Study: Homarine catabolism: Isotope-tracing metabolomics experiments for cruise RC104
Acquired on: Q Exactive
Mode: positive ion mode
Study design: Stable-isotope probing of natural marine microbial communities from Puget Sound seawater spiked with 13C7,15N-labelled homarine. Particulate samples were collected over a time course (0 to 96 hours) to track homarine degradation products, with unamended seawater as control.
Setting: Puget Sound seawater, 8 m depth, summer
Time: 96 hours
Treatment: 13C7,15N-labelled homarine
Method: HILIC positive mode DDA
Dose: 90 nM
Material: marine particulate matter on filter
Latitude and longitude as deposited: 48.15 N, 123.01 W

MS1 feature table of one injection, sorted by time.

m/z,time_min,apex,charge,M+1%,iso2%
124.004,13.48,2.5e4,-,-,-
137.046,13.48,1.8e4,-,-,-
283.125,13.48,1.1e4,-,-,-
198.128,13.48,9.8e3,-,-,-
142.026,13.50,5.6e4,-,-,-
127.087,13.50,8.6e3,-,-,-
212.986,13.53,2.2e4,-,-,-
496.917,13.53,2.1e4,-,-,-
97.029,13.55,1.1e4,-,-,-
183.078,13.55,9.0e3,-,-,-
252.144,13.57,3.9e4,-,-,-
98.995,13.57,3.9e4,-,-,-
161.096,13.57,2.2e4,-,-,-
304.161,13.57,1.6e4,-,-,-
517.891,13.57,1.2e4,-,-,-
109.029,13.57,1.2e4,-,-,-
159.061,13.57,8.9e3,-,-,-
558.917,13.57,8.7e3,-,-,-
522.203,13.60,4.2e4,-,-,-
187.144,13.60,1.3e4,-,-,-
92.071,13.60,1.1e4,-,-,-
225.984,13.60,9.0e3,-,-,-
115.060,13.62,2.0e4,-,-,-
503.911,13.62,1.4e4,-,-,-
254.999,13.62,1.1e4,-,-,-
273.253,13.62,8.5e3,-,-,-
223.050,13.64,1.3e4,-,-,-
324.033,13.64,9.3e3,-,-,-
315.003,13.64,8.9e3,-,-,-
126.032,13.67,2.1e4,-,-,-
123.015,13.67,1.2e4,-,-,-
262.139,13.67,1.1e4,-,-,-
209.052,13.67,1.0e4,-,-,-
280.999,13.67,1.0e4,-,-,-
114.956,13.69,1.5e4,-,-,-
523.206,13.72,1.0e4,-,-,-
219.005,13.72,9.6e3,-,-,-
147.008,13.72,8.5e3,-,-,-
132.102,13.74,6.1e4,-,-,-
252.144,13.74,4.4e4,-,-,-
